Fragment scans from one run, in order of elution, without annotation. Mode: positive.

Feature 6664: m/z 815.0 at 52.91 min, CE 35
Peak m/z:
242.2, 244.0, 344.0, 345.9, 438.0, 439.1, 440.0, 441.2, 442.0, 455.4, 532.0, 534.1, 619.1
height:
12, 5, 11, 16, 90, 11, 100, 10, 21, 7, 13, 14, 5

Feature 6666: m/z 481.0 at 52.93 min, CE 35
Peak m/z:
438.0, 439.0, 439.9, 440.9, 455.6, 457.6
height:
53, 12, 100, 17, 4, 8

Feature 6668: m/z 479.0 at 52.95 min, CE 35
Peak m/z:
437.9, 439.0, 455.5
height:
100, 16, 11

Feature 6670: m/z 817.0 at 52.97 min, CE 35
Peak m/z:
242.1, 344.0, 346.0, 347.9, 438.0, 438.9, 440.0, 441.0, 441.9, 457.5, 532.0, 533.9, 536.0, 619.1
height:
6, 9, 16, 6, 43, 8, 100, 13, 39, 7, 5, 11, 4, 6

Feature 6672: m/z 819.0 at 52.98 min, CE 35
Peak m/z:
242.1, 344.0, 346.0, 348.0, 437.9, 439.4, 440.0, 441.1, 442.0, 442.9, 444.0, 457.6, 459.5, 533.9, 536.0, 619.1, 621.1, 722.8
height:
5, 7, 18, 11, 21, 14, 100, 21, 82, 12, 12, 6, 5, 10, 12, 5, 5, 4

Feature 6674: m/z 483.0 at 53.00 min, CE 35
Peak m/z:
440.0, 441.0, 441.9, 443.0, 458.7, 459.6
height:
22, 32, 100, 15, 5, 8

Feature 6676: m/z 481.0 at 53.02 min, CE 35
Peak m/z:
437.9, 438.9, 439.9, 441.1, 457.6
height:
6, 12, 100, 18, 8

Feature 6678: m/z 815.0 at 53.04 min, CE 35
Peak m/z:
242.1, 343.9, 346.0, 438.0, 439.0, 440.0, 441.0, 442.0, 455.6, 457.6, 531.9, 533.9, 617.1, 619.1
height:
10, 19, 14, 100, 15, 87, 9, 8, 7, 6, 14, 14, 5, 5

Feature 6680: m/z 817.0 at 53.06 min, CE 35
Peak m/z:
242.1, 244.1, 344.0, 346.1, 348.1, 438.0, 439.0, 440.0, 441.0, 442.0, 443.0, 531.9, 534.0, 536.0, 619.0
height:
8, 4, 9, 13, 5, 39, 12, 100, 14, 39, 6, 5, 12, 8, 5

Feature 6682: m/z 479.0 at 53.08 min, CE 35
Peak m/z:
438.0, 439.1, 455.6
height:
100, 15, 7

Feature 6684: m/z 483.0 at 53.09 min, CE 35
Peak m/z:
440.0, 440.9, 441.9, 442.9, 457.4, 459.4
height:
69, 36, 100, 17, 8, 10

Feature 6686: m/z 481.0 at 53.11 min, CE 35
Peak m/z:
438.0, 439.2, 440.0, 441.0, 455.6, 457.6
height:
56, 22, 100, 16, 4, 8

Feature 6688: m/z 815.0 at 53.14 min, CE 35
Peak m/z:
242.1, 344.0, 346.1, 438.0, 439.0, 440.0, 441.0, 455.6, 457.5, 531.9, 534.0, 617.1
height:
8, 17, 11, 100, 17, 74, 10, 5, 4, 14, 10, 6

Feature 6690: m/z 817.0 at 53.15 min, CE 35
Peak m/z:
242.0, 244.1, 343.9, 346.0, 348.0, 437.9, 439.9, 441.0, 441.9, 443.0, 443.9, 455.6, 457.1, 531.9, 533.9, 536.0, 619.0
height:
9, 4, 8, 18, 7, 37, 100, 22, 50, 6, 5, 5, 4, 4, 12, 7, 7

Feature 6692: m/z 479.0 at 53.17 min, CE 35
Peak m/z:
438.0, 438.9, 455.5
height:
100, 16, 9

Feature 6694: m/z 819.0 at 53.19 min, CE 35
Peak m/z:
242.2, 244.1, 343.9, 346.0, 348.0, 438.0, 439.9, 441.2, 442.0, 443.0, 444.0, 457.4, 534.0, 535.9, 621.1
height:
4, 5, 7, 21, 12, 20, 100, 23, 79, 11, 16, 7, 13, 13, 5

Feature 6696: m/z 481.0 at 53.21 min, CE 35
Peak m/z:
438.0, 439.2, 440.0, 441.0, 457.7
height:
20, 18, 100, 16, 9

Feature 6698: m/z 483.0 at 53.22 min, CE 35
Peak m/z:
440.0, 441.0, 442.0, 443.0, 457.5, 459.5
height:
100, 25, 74, 12, 9, 7

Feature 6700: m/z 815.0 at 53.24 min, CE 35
Peak m/z:
242.1, 344.0, 346.0, 438.0, 439.2, 440.0, 441.0, 441.9, 455.7, 457.4, 531.9, 533.9, 617.1, 619.1
height:
6, 16, 11, 100, 19, 76, 9, 7, 5, 5, 14, 9, 5, 5

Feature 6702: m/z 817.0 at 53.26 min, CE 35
Peak m/z:
242.1, 344.1, 346.0, 348.0, 438.0, 439.2, 440.0, 441.1, 442.0, 443.0, 457.6, 532.0, 534.0, 535.9, 619.2
height:
7, 11, 17, 6, 41, 14, 100, 23, 39, 4, 6, 5, 15, 6, 7

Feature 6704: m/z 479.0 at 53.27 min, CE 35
Peak m/z:
437.9, 439.0, 455.5
height:
100, 18, 10

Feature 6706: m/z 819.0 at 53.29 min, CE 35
Peak m/z:
242.1, 244.1, 344.1, 346.0, 348.0, 438.0, 439.3, 440.0, 441.0, 442.0, 442.9, 443.9, 457.5, 534.0, 535.9, 619.1, 621.0
height:
6, 5, 7, 17, 11, 19, 8, 100, 23, 92, 14, 10, 6, 14, 12, 4, 5

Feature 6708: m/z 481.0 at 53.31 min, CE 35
Peak m/z:
439.0, 440.0, 440.9, 457.1, 457.7
height:
12, 100, 17, 4, 6

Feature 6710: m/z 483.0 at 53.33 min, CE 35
Peak m/z:
440.1, 441.0, 442.0, 442.9, 457.5, 459.6
height:
100, 20, 62, 9, 9, 4

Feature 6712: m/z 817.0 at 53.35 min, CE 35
Peak m/z:
242.1, 344.0, 346.0, 348.1, 438.0, 439.0, 440.0, 441.0, 441.9, 443.0, 443.9, 455.4, 457.5, 459.5, 534.0
height:
5, 8, 14, 8, 33, 9, 100, 23, 45, 9, 4, 5, 6, 6, 17

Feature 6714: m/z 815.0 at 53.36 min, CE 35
Peak m/z:
242.1, 341.9, 344.0, 346.0, 437.9, 439.1, 439.9, 440.9, 442.1, 455.6, 457.3, 531.9, 533.9, 617.0, 619.1
height:
9, 5, 14, 15, 85, 20, 100, 10, 17, 8, 6, 11, 14, 10, 7

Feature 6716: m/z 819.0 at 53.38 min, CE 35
Peak m/z:
242.2, 244.2, 344.0, 346.1, 348.1, 438.1, 440.1, 441.1, 442.0, 442.9, 444.0, 457.6, 533.9, 535.9, 619.1, 621.0
height:
6, 5, 6, 16, 11, 19, 100, 17, 78, 12, 8, 6, 14, 10, 5, 4

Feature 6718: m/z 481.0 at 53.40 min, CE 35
Peak m/z:
438.0, 439.1, 440.0, 441.0, 457.5
height:
9, 16, 100, 15, 9

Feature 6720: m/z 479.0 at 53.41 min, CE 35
Peak m/z:
438.0, 439.0, 455.6
height:
100, 14, 8

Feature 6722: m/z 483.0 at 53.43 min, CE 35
Peak m/z:
440.0, 441.0, 442.0, 443.0, 457.6, 459.6
height:
76, 31, 100, 16, 7, 9

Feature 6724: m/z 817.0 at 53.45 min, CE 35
Peak m/z:
242.1, 343.9, 346.0, 348.0, 438.0, 439.0, 440.0, 440.9, 442.0, 443.0, 457.5, 531.9, 534.0, 535.0, 536.0, 619.1
height:
7, 10, 14, 10, 44, 11, 100, 18, 41, 6, 8, 6, 14, 5, 6, 6

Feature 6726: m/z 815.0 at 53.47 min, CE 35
Peak m/z:
242.1, 344.0, 346.0, 438.0, 439.1, 440.0, 441.0, 441.9, 457.2, 531.9, 534.0, 617.1, 619.1
height:
8, 17, 16, 78, 20, 100, 10, 19, 7, 13, 13, 4, 6

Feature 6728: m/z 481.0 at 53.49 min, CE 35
Peak m/z:
438.0, 439.0, 439.9, 440.9, 455.6, 457.6
height:
47, 12, 100, 16, 5, 8

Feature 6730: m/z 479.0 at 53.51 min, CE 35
Peak m/z:
437.9, 439.0, 455.8
height:
100, 18, 11

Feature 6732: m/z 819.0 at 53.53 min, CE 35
Peak m/z:
242.2, 244.3, 343.8, 346.0, 347.9, 438.0, 439.0, 440.0, 441.0, 442.0, 443.0, 444.0, 459.5, 534.0, 536.1, 619.2, 620.9
height:
6, 4, 8, 15, 21, 13, 6, 92, 21, 100, 16, 20, 5, 14, 11, 5, 5

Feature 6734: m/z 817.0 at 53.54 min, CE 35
Peak m/z:
242.1, 244.2, 343.9, 346.0, 347.9, 438.0, 439.1, 439.9, 440.9, 441.9, 457.6, 531.9, 533.9, 535.9, 619.0
height:
7, 4, 10, 17, 6, 47, 13, 100, 18, 38, 5, 7, 14, 6, 7

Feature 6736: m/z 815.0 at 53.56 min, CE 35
Peak m/z:
242.1, 344.0, 346.0, 438.0, 439.0, 440.0, 441.1, 442.1, 455.6, 457.7, 532.0, 533.9, 617.2, 619.0
height:
10, 19, 13, 100, 19, 87, 11, 12, 5, 4, 15, 14, 6, 6

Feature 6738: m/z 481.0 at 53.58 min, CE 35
Peak m/z:
438.0, 439.2, 440.0, 441.0, 457.5
height:
8, 17, 100, 16, 9

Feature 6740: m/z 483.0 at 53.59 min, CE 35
Peak m/z:
440.2, 441.3, 442.1, 457.5
height:
100, 26, 63, 11

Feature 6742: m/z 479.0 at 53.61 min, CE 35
Peak m/z:
438.0, 438.9, 455.6
height:
100, 16, 8

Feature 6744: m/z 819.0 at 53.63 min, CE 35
Peak m/z:
242.1, 243.9, 344.1, 346.1, 347.9, 438.1, 440.0, 440.9, 441.9, 443.0, 443.9, 457.6, 458.6, 533.9, 535.8, 619.1
height:
10, 10, 10, 13, 9, 16, 100, 19, 71, 12, 14, 5, 4, 22, 10, 5

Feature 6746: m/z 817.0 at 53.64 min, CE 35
Peak m/z:
242.1, 344.0, 346.0, 348.0, 438.0, 438.9, 440.0, 441.0, 442.0, 457.5, 531.9, 533.8, 536.0, 619.1
height:
7, 9, 15, 5, 45, 7, 100, 15, 33, 8, 6, 17, 5, 7

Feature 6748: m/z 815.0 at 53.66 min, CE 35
Peak m/z:
242.2, 343.9, 346.0, 348.0, 438.0, 439.3, 440.0, 441.1, 442.1, 531.8, 533.2, 534.0, 619.1
height:
7, 19, 8, 4, 91, 16, 100, 13, 14, 7, 5, 8, 6

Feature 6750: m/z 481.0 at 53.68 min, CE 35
Peak m/z:
438.0, 439.2, 440.0, 441.0, 455.7, 457.6
height:
39, 18, 100, 16, 4, 8

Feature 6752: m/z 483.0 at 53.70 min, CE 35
Peak m/z:
440.1, 441.0, 442.0, 443.0, 457.6, 459.5
height:
100, 20, 62, 9, 9, 6

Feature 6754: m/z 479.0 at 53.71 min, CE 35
Peak m/z:
438.0, 439.0, 455.6
height:
100, 15, 9

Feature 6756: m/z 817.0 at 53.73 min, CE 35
Peak m/z:
242.1, 244.1, 344.1, 346.0, 347.9, 438.1, 439.2, 440.0, 440.9, 441.9, 443.0, 444.0, 457.5, 532.0, 533.3, 534.0, 536.0, 619.0
height:
6, 5, 9, 15, 7, 38, 13, 100, 17, 42, 5, 5, 7, 6, 4, 13, 6, 5

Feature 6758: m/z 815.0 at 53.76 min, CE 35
Peak m/z:
242.1, 344.0, 346.0, 438.0, 439.0, 440.0, 441.1, 442.1, 455.6, 457.2, 457.8, 532.0, 534.0, 617.1, 619.0
height:
11, 16, 14, 94, 19, 100, 15, 20, 4, 4, 5, 13, 12, 5, 5

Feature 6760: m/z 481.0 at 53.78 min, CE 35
Peak m/z:
438.0, 439.2, 440.0, 441.0, 457.5
height:
41, 18, 100, 16, 10

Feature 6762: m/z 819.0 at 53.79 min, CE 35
Peak m/z:
242.1, 344.0, 346.0, 348.1, 437.9, 439.2, 440.0, 441.0, 442.0, 443.0, 444.0, 457.6, 459.6, 534.0, 535.9, 537.0, 619.0, 621.1
height:
7, 9, 23, 15, 21, 10, 100, 23, 95, 15, 18, 6, 5, 17, 13, 6, 7, 8

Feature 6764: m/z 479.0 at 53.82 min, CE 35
Peak m/z:
438.0, 439.0, 455.6
height:
100, 15, 10

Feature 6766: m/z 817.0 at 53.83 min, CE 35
Peak m/z:
242.2, 244.1, 344.0, 346.1, 348.1, 437.9, 439.1, 440.0, 441.0, 442.0, 443.0, 457.5, 532.1, 533.9, 535.0, 535.9, 619.0
height:
8, 5, 14, 10, 8, 45, 12, 100, 16, 48, 5, 7, 6, 16, 4, 6, 7

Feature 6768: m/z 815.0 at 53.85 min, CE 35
Peak m/z:
242.1, 344.0, 346.0, 438.0, 439.1, 440.0, 441.0, 442.0, 455.5, 457.5, 532.0, 533.2, 534.0, 617.1, 619.0
height:
8, 16, 10, 100, 16, 77, 10, 4, 5, 5, 14, 4, 10, 6, 4

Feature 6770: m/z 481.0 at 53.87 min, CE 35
Peak m/z:
438.0, 439.0, 440.0, 441.0, 455.6, 457.6
height:
58, 11, 100, 14, 5, 8

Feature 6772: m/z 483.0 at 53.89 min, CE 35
Peak m/z:
440.0, 441.0, 442.0, 443.0, 458.6, 459.5
height:
30, 35, 100, 15, 4, 11

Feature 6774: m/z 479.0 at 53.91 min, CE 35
Peak m/z:
437.9, 439.0, 455.5
height:
100, 18, 12

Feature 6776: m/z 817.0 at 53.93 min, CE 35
Peak m/z:
242.2, 344.0, 346.0, 348.0, 438.0, 439.0, 439.9, 441.0, 441.9, 442.9, 531.9, 533.9, 619.1
height:
6, 10, 15, 4, 46, 9, 100, 16, 28, 4, 6, 13, 5

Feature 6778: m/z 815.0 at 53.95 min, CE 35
Peak m/z:
242.1, 344.0, 346.0, 438.0, 439.0, 440.0, 441.0, 442.0, 455.5, 457.5, 531.9, 534.0, 617.1, 619.1
height:
9, 17, 14, 100, 17, 84, 12, 6, 7, 6, 14, 13, 5, 5

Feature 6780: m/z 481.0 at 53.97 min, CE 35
Peak m/z:
438.2, 439.4, 440.1, 441.0, 455.5, 457.5
height:
62, 22, 100, 8, 5, 8

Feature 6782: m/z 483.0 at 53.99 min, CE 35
Peak m/z:
440.0, 441.0, 442.0, 443.0, 457.6, 459.5
height:
100, 19, 58, 8, 8, 5

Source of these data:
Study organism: Lotus japonicus
Mass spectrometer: LTQ-FT (Thermo Fisher Scientific)
Sample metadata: tissue: flower; organism: Lotus japonicus; ecotype: MG-20
Project: Metabolic profiling of flavonoids in Lotus japonicus
